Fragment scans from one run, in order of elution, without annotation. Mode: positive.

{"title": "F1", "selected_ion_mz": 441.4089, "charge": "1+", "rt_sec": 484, "ms2": [[109.1016, 100], [95.0860, 81], [123.1171, 46], [135.1170, 44], [107.0860, 41], [69.0706, 38], [81.0705, 36], [189.1640, 35], [163.1483, 31], [179.1432, 28]]}

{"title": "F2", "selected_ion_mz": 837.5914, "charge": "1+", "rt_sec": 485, "ms2": [[837.5911, 100], [63.8360, 4], [63.8394, 1]]}

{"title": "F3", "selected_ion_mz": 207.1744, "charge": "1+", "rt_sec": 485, "ms2": [[135.1170, 100], [189.1639, 69], [207.1744, 34], [107.0859, 34], [133.1013, 33], [115.9644, 33], [147.1169, 26], [119.0858, 20], [95.0860, 19], [151.1120, 16]]}

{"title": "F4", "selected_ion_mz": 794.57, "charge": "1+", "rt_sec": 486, "ms2": [[794.5656, 100], [81.0705, 1]]}

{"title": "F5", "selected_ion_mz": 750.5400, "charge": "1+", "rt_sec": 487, "ms2": [[750.5415, 100], [95.0859, 1], [81.0704, 1]]}

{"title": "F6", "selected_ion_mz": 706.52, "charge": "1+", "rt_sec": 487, "ms2": [[706.5154, 100], [705.5122, 98]]}

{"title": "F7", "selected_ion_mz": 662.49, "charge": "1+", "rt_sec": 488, "ms2": [[661.4871, 100], [662.4906, 78]]}

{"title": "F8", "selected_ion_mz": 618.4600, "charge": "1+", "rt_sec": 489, "ms2": [[618.4637, 100], [63.8307, 4]]}

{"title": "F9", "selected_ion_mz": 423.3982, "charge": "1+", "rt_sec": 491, "ms2": [[109.1014, 100], [95.0859, 85], [123.1169, 57], [81.0704, 55], [107.0858, 46], [121.1013, 46], [69.0705, 42], [135.1168, 37], [149.1322, 35], [163.1480, 28]]}

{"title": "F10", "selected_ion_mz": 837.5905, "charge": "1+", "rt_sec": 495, "ms2": [[837.5876, 100], [81.0704, 1], [95.0861, 1], [107.0861, 1], [109.1013, 1], [121.1015, 1], [119.0851, 1]]}

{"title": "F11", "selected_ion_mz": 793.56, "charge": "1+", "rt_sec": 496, "ms2": [[793.5601, 100], [81.0703, 2], [95.0861, 2], [121.1014, 2], [107.0860, 2], [93.0704, 2], [119.0856, 2], [109.1016, 1], [105.0699, 1], [145.1016, 1]]}

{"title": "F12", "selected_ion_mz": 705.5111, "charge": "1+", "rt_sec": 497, "ms2": [[705.5089, 100], [164.0934, 1], [419.2271, 1], [81.0706, 1], [420.2295, 1]]}

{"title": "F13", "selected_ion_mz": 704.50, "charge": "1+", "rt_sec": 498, "ms2": [[704.4998, 100], [419.2252, 3], [420.2298, 1], [81.0705, 1]]}

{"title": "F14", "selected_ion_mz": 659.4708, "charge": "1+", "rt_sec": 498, "ms2": [[659.4705, 100], [375.1992, 3], [376.2036, 1], [95.0861, 1]]}

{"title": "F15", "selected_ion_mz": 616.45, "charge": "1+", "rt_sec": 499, "ms2": [[616.4480, 100], [331.1732, 3], [95.0864, 1], [332.1755, 1]]}

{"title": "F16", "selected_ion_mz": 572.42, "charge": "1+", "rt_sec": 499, "ms2": [[572.4213, 100], [287.1462, 3], [63.8858, 1], [288.1492, 1]]}

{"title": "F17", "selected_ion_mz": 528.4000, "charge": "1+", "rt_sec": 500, "ms2": [[528.3959, 100], [243.1206, 3], [63.9567, 2]]}

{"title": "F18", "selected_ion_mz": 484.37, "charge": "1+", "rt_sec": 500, "ms2": [[484.3699, 100], [199.0945, 2]]}

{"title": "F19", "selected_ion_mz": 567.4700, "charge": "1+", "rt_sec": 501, "ms2": [[311.2946, 100], [312.2982, 41], [89.0602, 15], [64.0554, 7], [81.0703, 5], [145.1008, 5], [133.1014, 4], [121.1012, 4], [57.0706, 4], [119.0856, 4]]}

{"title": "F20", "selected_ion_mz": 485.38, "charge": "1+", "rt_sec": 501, "ms2": [[485.3781, 100], [89.0601, 1], [81.0704, 1]]}

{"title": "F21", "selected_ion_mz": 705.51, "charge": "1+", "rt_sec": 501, "ms2": [[705.5110, 100], [81.0704, 2], [95.0858, 2], [121.1016, 1], [109.1017, 1], [107.0857, 1], [164.0936, 1], [135.1173, 1]]}

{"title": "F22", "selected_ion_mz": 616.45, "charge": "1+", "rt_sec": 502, "ms2": [[616.4474, 100], [81.0704, 4], [95.0860, 4], [121.1015, 3], [107.0858, 3], [331.1735, 3], [109.1015, 3], [93.0701, 2], [89.0601, 2], [119.0855, 2]]}

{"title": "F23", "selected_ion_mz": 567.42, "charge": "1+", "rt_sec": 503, "ms2": [[119.0858, 100], [145.1012, 89], [105.0702, 82], [133.1013, 79], [93.0703, 67], [121.1014, 67], [311.2943, 66], [107.0858, 62], [157.1012, 62], [81.0704, 56]]}

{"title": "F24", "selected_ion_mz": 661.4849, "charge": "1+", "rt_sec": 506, "ms2": [[661.4847, 100], [81.0703, 2], [95.0860, 1], [107.0856, 1], [109.1012, 1], [135.1167, 1], [121.1013, 1], [149.1328, 1], [69.0704, 1], [147.1171, 1]]}

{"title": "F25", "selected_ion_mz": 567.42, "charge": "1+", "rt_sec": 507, "ms2": [[119.0858, 100], [145.1014, 86], [105.0703, 82], [133.1014, 70], [121.1015, 64], [93.0704, 64], [311.2943, 56], [107.0860, 51], [81.0705, 50], [147.1169, 48]]}

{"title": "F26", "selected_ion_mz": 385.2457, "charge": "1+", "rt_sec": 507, "ms2": [[273.1202, 100], [160.9951, 81], [102.0125, 41], [385.2459, 30], [274.1227, 7], [118.9735, 6], [71.0862, 4], [57.0706, 4], [231.0988, 2]]}

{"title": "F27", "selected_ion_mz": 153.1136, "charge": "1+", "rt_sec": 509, "ms2": [[153.1135, 100], [112.0874, 66], [136.0871, 39], [111.0920, 28], [110.0718, 27], [95.0609, 23], [70.0658, 20], [85.0766, 18], [111.0802, 16], [109.0764, 10]]}

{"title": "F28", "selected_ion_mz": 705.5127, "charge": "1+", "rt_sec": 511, "ms2": [[705.5115, 100], [81.0706, 2], [95.0860, 2], [93.0704, 2], [107.0859, 1], [159.1172, 1], [121.1016, 1], [105.0704, 1], [69.0705, 1], [133.1014, 1]]}

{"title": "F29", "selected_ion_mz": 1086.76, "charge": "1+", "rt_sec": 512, "ms2": [[1086.7555, 100], [1085.7528, 87]]}

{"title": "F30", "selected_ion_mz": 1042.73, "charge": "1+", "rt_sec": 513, "ms2": [[1042.7292, 100], [1041.7268, 89]]}

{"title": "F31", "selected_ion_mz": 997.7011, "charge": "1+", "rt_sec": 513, "ms2": [[997.7010, 100]]}

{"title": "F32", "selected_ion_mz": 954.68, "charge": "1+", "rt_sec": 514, "ms2": [[954.6785, 100], [953.6753, 95], [953.2739, 1]]}

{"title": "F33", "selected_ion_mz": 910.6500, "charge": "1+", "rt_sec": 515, "ms2": [[910.6517, 100], [909.6487, 91]]}

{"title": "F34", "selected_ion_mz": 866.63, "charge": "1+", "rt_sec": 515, "ms2": [[866.6261, 100], [865.6226, 87]]}

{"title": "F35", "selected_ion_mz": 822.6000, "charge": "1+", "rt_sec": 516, "ms2": [[822.6002, 100], [96.7753, 1]]}

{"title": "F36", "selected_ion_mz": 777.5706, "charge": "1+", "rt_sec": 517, "ms2": [[777.5701, 100], [81.0704, 1], [107.0862, 1], [151.0756, 1]]}

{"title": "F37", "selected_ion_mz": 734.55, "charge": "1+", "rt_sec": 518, "ms2": [[733.5444, 100], [734.5477, 87]]}

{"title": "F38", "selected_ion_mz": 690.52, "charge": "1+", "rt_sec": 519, "ms2": [[689.5169, 100], [690.5200, 81]]}

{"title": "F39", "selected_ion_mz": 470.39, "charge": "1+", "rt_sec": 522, "ms2": [[470.3900, 100], [96.7748, 2]]}

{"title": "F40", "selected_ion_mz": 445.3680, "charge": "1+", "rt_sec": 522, "ms2": [[69.0705, 100], [139.0753, 96], [83.0860, 80], [57.0706, 67], [95.0859, 64], [81.0704, 61], [165.0909, 59], [97.1014, 58], [71.0860, 51], [109.1014, 39]]}

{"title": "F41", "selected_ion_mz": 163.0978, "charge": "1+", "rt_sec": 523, "ms2": [[163.0978, 100], [122.0715, 97], [54.0346, 86], [81.0453, 69], [136.0869, 49], [95.0607, 12], [121.0639, 8], [113.9640, 7], [121.0763, 6], [123.0804, 6]]}

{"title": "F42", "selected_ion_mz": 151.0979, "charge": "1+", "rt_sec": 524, "ms2": [[151.0977, 100], [111.0794, 66], [110.0716, 50], [124.0870, 18], [109.0764, 18], [69.0454, 15], [68.0501, 13], [134.0712, 12], [83.0609, 10], [84.0561, 7]]}

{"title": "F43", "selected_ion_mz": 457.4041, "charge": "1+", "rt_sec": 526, "ms2": [[95.0860, 100], [109.1015, 98], [121.1015, 74], [107.0859, 69], [123.1171, 64], [97.1017, 62], [149.1326, 61], [81.0704, 60], [135.1170, 58], [69.0705, 57]]}

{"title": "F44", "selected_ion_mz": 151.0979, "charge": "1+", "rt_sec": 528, "ms2": [[151.0978, 100], [111.0795, 69], [110.0717, 50], [109.0765, 18], [124.0871, 18], [68.0501, 16], [69.0454, 13], [134.0713, 12], [83.0609, 10], [67.0297, 7]]}

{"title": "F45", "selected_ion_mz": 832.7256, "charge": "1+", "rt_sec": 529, "ms2": [[311.2942, 100], [312.2977, 12], [89.0602, 11], [71.0861, 5], [85.1017, 4], [81.0704, 3], [95.0858, 3], [133.0861, 3], [109.1015, 2], [69.0704, 2]]}

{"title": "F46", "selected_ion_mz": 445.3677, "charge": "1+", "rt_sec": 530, "ms2": [[177.0909, 100], [69.0705, 29], [57.0706, 25], [139.0753, 22], [83.0860, 21], [71.0861, 18], [165.0546, 18], [179.0702, 16], [137.0597, 15], [97.1016, 15]]}

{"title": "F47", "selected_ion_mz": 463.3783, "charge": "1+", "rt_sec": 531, "ms2": [[177.0910, 100], [139.0754, 52], [69.0705, 48], [57.0706, 45], [83.0861, 34], [445.3671, 32], [137.0598, 31], [71.0861, 28], [165.0547, 24], [179.0703, 24]]}

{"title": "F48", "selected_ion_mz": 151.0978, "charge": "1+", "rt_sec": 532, "ms2": [[151.0977, 100], [111.0795, 68], [110.0716, 51], [109.0764, 17], [124.0871, 16], [134.0713, 13], [68.0501, 12], [69.0454, 12], [83.0609, 10], [84.0561, 7]]}

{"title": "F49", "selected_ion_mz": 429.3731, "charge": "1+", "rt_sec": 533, "ms2": [[165.0910, 100], [205.1223, 17], [57.0706, 15], [71.0862, 13], [177.0909, 11], [191.1066, 11], [163.1119, 10], [149.0959, 10], [85.1016, 7], [95.0858, 7]]}

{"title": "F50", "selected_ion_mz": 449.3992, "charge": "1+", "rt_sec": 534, "ms2": [[139.0753, 100], [403.3934, 80], [97.1016, 58], [83.0860, 52], [431.3881, 51], [57.0706, 50], [165.0910, 50], [69.0705, 46], [137.0961, 40], [71.0861, 38]]}

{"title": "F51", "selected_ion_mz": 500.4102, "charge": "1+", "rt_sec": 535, "ms2": [[81.0704, 100], [69.0705, 85], [107.0858, 63], [95.0859, 62], [93.0704, 56], [84.0812, 49], [109.1014, 47], [105.0702, 39], [121.1014, 37], [150.1276, 35]]}

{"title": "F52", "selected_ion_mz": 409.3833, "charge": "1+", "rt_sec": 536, "ms2": [[81.0703, 100], [95.0859, 92], [109.1014, 92], [69.0705, 69], [121.1012, 57], [123.1169, 53], [107.0859, 51], [135.1167, 44], [149.1325, 36], [147.1167, 35]]}

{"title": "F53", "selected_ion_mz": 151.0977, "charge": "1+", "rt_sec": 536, "ms2": [[151.0976, 100], [111.0794, 66], [110.0716, 53], [124.0870, 18], [109.0764, 18], [134.0713, 14], [68.0500, 12], [69.0453, 11], [83.0608, 11], [84.0561, 8]]}

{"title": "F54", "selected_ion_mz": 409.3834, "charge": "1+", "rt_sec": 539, "ms2": [[95.0859, 100], [109.1014, 87], [81.0704, 72], [69.0705, 61], [121.1013, 55], [123.1169, 53], [135.1169, 49], [107.0858, 43], [83.0860, 41], [149.1325, 39]]}

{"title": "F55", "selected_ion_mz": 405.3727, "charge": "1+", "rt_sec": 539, "ms2": [[139.0753, 100], [181.1221, 37], [195.1378, 32], [405.3725, 32], [209.1534, 27], [167.1065, 21], [57.0706, 20], [71.0861, 16], [69.0705, 16], [151.1116, 14]]}

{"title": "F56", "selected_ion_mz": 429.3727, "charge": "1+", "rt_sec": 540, "ms2": [[165.0910, 100], [191.1066, 17], [57.0706, 17], [71.0861, 14], [177.0910, 12], [205.1224, 11], [149.0960, 11], [163.1117, 10], [85.1017, 8], [166.0944, 6]]}

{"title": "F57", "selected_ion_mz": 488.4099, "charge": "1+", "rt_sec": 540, "ms2": [[165.0911, 100], [177.0910, 14], [57.0706, 13], [71.0862, 12], [149.0961, 9], [85.1017, 7], [191.1067, 7], [166.0946, 6], [81.0705, 5], [205.1225, 4]]}

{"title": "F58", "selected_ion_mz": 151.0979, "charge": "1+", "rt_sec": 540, "ms2": [[151.0975, 100], [111.0793, 68], [110.0715, 50], [124.0870, 18], [109.0763, 16], [68.0500, 13], [134.0711, 12], [69.0453, 9], [83.0608, 9], [67.0296, 7]]}

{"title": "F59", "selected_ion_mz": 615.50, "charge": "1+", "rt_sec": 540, "ms2": [[81.0704, 100], [95.0859, 93], [89.0600, 84], [109.1014, 67], [67.0548, 59], [121.1013, 55], [107.0858, 48], [93.0702, 46], [135.1169, 44], [69.0705, 44]]}

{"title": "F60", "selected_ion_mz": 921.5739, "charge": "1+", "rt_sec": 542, "ms2": [[565.2445, 100], [593.2393, 57], [625.2656, 39], [537.2498, 31], [583.2545, 29], [549.2498, 28], [566.2474, 21], [519.2387, 19], [643.2759, 18], [89.0602, 13]]}

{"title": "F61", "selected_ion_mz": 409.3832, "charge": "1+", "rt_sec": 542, "ms2": [[95.0860, 100], [109.1015, 88], [81.0704, 79], [123.1170, 57], [69.0706, 55], [121.1015, 53], [107.0860, 47], [135.1169, 46], [149.1327, 44], [147.1166, 34]]}

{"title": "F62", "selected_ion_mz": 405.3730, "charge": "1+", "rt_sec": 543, "ms2": [[139.0754, 100], [181.1222, 76], [195.1380, 73], [209.1535, 65], [167.1068, 48], [405.3724, 47], [57.0706, 46], [71.0861, 40], [151.1117, 35], [83.0860, 30]]}

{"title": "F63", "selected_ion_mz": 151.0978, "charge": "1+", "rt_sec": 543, "ms2": [[151.0976, 100], [111.0794, 69], [110.0716, 54], [124.0871, 19], [109.0764, 18], [68.0501, 13], [69.0453, 12], [134.0713, 12], [83.0608, 10], [67.0297, 9]]}

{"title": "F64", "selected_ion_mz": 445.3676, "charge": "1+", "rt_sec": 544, "ms2": [[165.0911, 100], [69.0705, 92], [179.0703, 84], [57.0706, 75], [83.0859, 65], [151.0752, 62], [71.0862, 52], [139.0757, 50], [203.1066, 48], [81.0703, 45]]}

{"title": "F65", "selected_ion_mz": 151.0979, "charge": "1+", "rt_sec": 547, "ms2": [[151.0977, 100], [111.0794, 67], [110.0716, 52], [109.0764, 18], [124.0871, 17], [134.0713, 12], [68.0501, 11], [83.0609, 10], [69.0453, 10], [67.0297, 7]]}

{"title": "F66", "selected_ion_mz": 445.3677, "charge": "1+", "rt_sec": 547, "ms2": [[69.0705, 100], [139.0753, 87], [165.0909, 76], [83.0861, 75], [57.0706, 74], [97.1016, 56], [81.0704, 53], [71.0861, 52], [95.0859, 46], [151.0752, 46]]}

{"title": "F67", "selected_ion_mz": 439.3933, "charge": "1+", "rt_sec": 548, "ms2": [[95.0859, 100], [109.1014, 94], [107.0858, 86], [123.1171, 73], [121.1014, 72], [149.1325, 70], [97.1016, 66], [81.0704, 62], [135.1168, 56], [69.0705, 51]]}

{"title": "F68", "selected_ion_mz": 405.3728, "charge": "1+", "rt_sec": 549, "ms2": [[139.0754, 100], [181.1222, 83], [195.1379, 67], [209.1535, 48], [405.3726, 47], [167.1066, 46], [57.0706, 44], [71.0862, 41], [83.0860, 31], [223.1691, 29]]}

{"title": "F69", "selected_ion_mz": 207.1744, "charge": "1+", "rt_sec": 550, "ms2": [[135.1170, 100], [189.1638, 75], [107.0859, 36], [133.1013, 34], [207.1747, 32], [147.1169, 27], [119.0858, 22], [95.0860, 20], [115.9643, 18], [151.1118, 16]]}

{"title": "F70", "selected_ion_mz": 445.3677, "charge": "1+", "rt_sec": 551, "ms2": [[69.0705, 100], [139.0753, 80], [83.0860, 80], [165.0910, 79], [57.0706, 77], [203.1066, 69], [71.0861, 66], [81.0704, 61], [95.0860, 55], [151.0753, 55]]}

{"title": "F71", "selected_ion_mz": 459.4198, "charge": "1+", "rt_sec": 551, "ms2": [[165.0910, 100], [123.1170, 79], [95.0859, 49], [149.1324, 48], [107.0858, 48], [135.1169, 48], [81.0703, 36], [163.1480, 36], [69.0704, 35], [83.0861, 34]]}

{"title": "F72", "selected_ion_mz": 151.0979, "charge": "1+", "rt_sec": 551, "ms2": [[151.0977, 100], [111.0794, 69], [110.0716, 54], [124.0871, 17], [109.0765, 17], [134.0713, 13], [68.0501, 11], [69.0454, 11], [83.0609, 10], [67.0297, 9]]}

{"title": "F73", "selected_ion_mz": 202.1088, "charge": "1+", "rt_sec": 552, "ms2": [[161.0821, 100], [202.1087, 18], [120.0558, 15], [179.0928, 6], [162.0885, 6], [93.0452, 6], [79.0296, 5], [134.0714, 5], [121.0642, 4], [175.0979, 4]]}

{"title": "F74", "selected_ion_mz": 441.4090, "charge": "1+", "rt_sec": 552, "ms2": [[189.1635, 100], [107.0858, 85], [135.1167, 84], [95.0858, 82], [109.1012, 78], [149.1323, 70], [163.1478, 68], [121.1012, 59], [81.0703, 50], [97.1015, 47]]}

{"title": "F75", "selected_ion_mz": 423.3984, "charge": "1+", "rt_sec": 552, "ms2": [[95.0858, 100], [109.1014, 73], [121.1013, 64], [107.0857, 63], [149.1323, 58], [81.0703, 56], [163.1480, 54], [123.1168, 53], [135.1167, 53], [191.1793, 34]]}

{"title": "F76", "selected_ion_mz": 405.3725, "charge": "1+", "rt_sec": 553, "ms2": [[139.0754, 100], [93.0703, 59], [153.0910, 47], [95.0859, 46], [111.0808, 44], [405.3726, 36], [167.1066, 35], [181.1223, 33], [57.0706, 26], [71.0862, 26]]}

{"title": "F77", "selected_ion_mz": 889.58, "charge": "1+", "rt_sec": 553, "ms2": [[532.2427, 100], [531.2394, 55], [560.2375, 51], [516.2477, 33], [504.2482, 32], [533.2459, 30], [592.2636, 28], [550.2532, 28], [559.2340, 28], [486.2393, 24]]}

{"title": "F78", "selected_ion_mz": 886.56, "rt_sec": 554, "ms2": [[531.2393, 100], [559.2340, 52], [503.2444, 38], [591.2603, 33], [515.2444, 32], [549.2496, 24], [485.2335, 23], [609.2707, 13], [547.2333, 13], [521.2598, 12]]}

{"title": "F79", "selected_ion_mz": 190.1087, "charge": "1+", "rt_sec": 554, "ms2": [[149.0819, 100], [148.0869, 75], [190.1091, 61], [107.0607, 46], [150.0897, 39], [80.0500, 27], [108.0561, 25], [163.0977, 23], [122.0714, 23], [173.0822, 22]]}

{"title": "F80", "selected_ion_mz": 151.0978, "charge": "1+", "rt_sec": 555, "ms2": [[151.0979, 100], [111.0796, 74], [110.0718, 47], [109.0766, 18], [124.0872, 18], [68.0502, 11], [69.0454, 11], [134.0715, 10], [67.0298, 10], [83.0610, 8]]}

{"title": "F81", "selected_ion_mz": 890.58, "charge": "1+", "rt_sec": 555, "ms2": [[532.2430, 100], [533.2460, 91], [561.2407, 49], [560.2376, 48], [504.2477, 36], [516.2476, 33], [531.2397, 33], [517.2509, 31], [593.2665, 30], [505.2516, 29]]}

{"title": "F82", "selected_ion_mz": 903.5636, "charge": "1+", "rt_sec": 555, "ms2": [[538.2573, 100], [537.2503, 72], [503.2446, 71], [565.2451, 63], [521.2552, 38], [547.2340, 20], [539.2609, 17], [566.2488, 17], [504.2484, 16], [607.2556, 14]]}

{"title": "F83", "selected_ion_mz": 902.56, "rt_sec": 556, "ms2": [[538.2580, 100], [503.2450, 92], [537.2504, 88], [565.2452, 86], [521.2557, 50], [547.2346, 27], [493.2617, 19], [607.2554, 16], [465.2289, 14], [466.2368, 11]]}

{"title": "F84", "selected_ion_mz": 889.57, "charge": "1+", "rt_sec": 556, "ms2": [[532.2427, 100], [531.2396, 55], [560.2375, 54], [516.2476, 35], [533.2459, 32], [504.2484, 32], [592.2637, 32], [559.2342, 27], [550.2532, 26], [486.2397, 24]]}

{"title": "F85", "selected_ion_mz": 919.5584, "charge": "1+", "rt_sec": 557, "ms2": [[519.2442, 100], [503.2483, 98], [547.2355, 98], [89.0602, 92], [536.2446, 89], [552.2741, 80], [563.2373, 80], [311.2945, 79], [641.2614, 74], [537.2546, 72]]}

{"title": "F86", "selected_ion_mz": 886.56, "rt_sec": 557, "ms2": [[531.2398, 100], [559.2345, 53], [503.2450, 35], [591.2607, 32], [515.2449, 32], [549.2502, 24], [485.2343, 23], [609.2711, 12], [521.2604, 11], [475.2110, 10]]}

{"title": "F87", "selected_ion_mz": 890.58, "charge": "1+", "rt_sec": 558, "ms2": [[532.2441, 100], [533.2473, 98], [561.2420, 53], [560.2386, 51], [504.2491, 36], [516.2487, 35], [531.2410, 35], [593.2680, 33], [517.2522, 33], [486.2397, 30]]}

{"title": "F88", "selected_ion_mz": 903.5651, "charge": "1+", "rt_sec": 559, "ms2": [[538.2581, 100], [565.2456, 72], [503.2461, 69], [537.2510, 68], [521.2563, 39], [566.2493, 28], [547.2359, 27], [504.2508, 16], [493.2662, 15], [539.2623, 15]]}

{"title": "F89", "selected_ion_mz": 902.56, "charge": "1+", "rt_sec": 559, "ms2": [[565.2457, 100], [503.2464, 86], [538.2588, 79], [537.2518, 72], [521.2585, 38], [547.2351, 30], [519.2407, 28], [491.2036, 20], [607.2564, 17], [492.2096, 15]]}

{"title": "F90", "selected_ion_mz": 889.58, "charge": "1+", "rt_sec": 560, "ms2": [[532.2425, 100], [531.2394, 52], [560.2372, 50], [516.2476, 34], [504.2478, 33], [533.2456, 30], [592.2633, 29], [559.2341, 26], [486.2393, 25], [550.2531, 24]]}

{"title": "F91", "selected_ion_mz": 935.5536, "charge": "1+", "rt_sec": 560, "ms2": [[565.2444, 100], [519.2408, 64], [491.2032, 55], [623.2504, 50], [493.2231, 37], [501.2313, 35], [492.2151, 34], [503.2399, 32], [551.2322, 29], [563.2311, 27]]}

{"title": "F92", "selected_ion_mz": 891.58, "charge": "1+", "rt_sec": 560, "ms2": [[533.2454, 100], [532.2424, 62], [534.2485, 62], [561.2402, 51], [562.2428, 41], [517.2498, 36], [505.2511, 35], [560.2374, 30], [516.2464, 29], [504.2471, 28]]}

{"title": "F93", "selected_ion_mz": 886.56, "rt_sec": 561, "ms2": [[531.2395, 100], [559.2341, 53], [503.2446, 36], [515.2446, 33], [591.2603, 31], [549.2498, 24], [485.2339, 24], [609.2707, 12], [521.2597, 11], [475.2103, 11]]}

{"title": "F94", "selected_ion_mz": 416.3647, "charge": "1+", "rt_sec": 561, "ms2": [[151.0756, 100], [150.0677, 36], [191.1070, 26], [152.0799, 10], [177.0909, 10], [401.1766, 9], [416.3637, 7], [71.0862, 5], [165.0912, 5], [57.0707, 5]]}

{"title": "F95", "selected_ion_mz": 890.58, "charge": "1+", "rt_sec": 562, "ms2": [[533.2457, 100], [532.2429, 100], [560.2375, 50], [561.2407, 49], [516.2473, 37], [531.2399, 36], [504.2475, 34], [517.2509, 32], [505.2513, 31], [593.2668, 30]]}

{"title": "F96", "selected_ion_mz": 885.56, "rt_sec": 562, "ms2": [[547.2345, 100], [503.2447, 81], [607.2556, 33], [579.2608, 29], [501.2290, 20], [549.2500, 18], [548.2413, 16], [534.2265, 12], [475.2084, 12], [521.2610, 10]]}

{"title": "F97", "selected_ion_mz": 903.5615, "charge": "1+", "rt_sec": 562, "ms2": [[565.2448, 100], [538.2579, 78], [503.2468, 76], [537.2523, 63], [519.2405, 42], [547.2349, 38], [566.2492, 36], [521.2579, 33], [491.2029, 33], [492.2088, 27]]}

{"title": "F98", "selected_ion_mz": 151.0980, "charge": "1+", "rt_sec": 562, "ms2": [[151.0980, 100], [111.0796, 66], [110.0718, 48], [124.0874, 16], [109.0768, 16], [69.0455, 15], [67.0299, 13], [68.0502, 12], [83.0610, 11], [134.0715, 11]]}

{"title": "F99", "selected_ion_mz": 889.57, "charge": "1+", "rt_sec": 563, "ms2": [[532.2423, 100], [531.2391, 55], [560.2370, 52], [516.2472, 37], [504.2476, 32], [592.2634, 30], [533.2457, 30], [559.2338, 28], [550.2528, 27], [503.2434, 23]]}

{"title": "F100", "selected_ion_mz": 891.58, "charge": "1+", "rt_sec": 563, "ms2": [[533.2455, 100], [534.2485, 72], [532.2427, 67], [561.2401, 56], [562.2433, 38], [517.2505, 37], [505.2504, 33], [594.2688, 30], [516.2460, 30], [560.2372, 29]]}

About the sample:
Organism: Euphorbiaceae
Mass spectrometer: Q-Exactive Plus
Preparation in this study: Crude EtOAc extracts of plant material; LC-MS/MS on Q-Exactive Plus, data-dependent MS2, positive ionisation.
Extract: ethyl acetate
Setting: New Caledonia
Method: Q-Exactive Plus, ddMS2, positive mode
Material: plant crude extract
Title: New Caledonian Euphorbiaceae part2
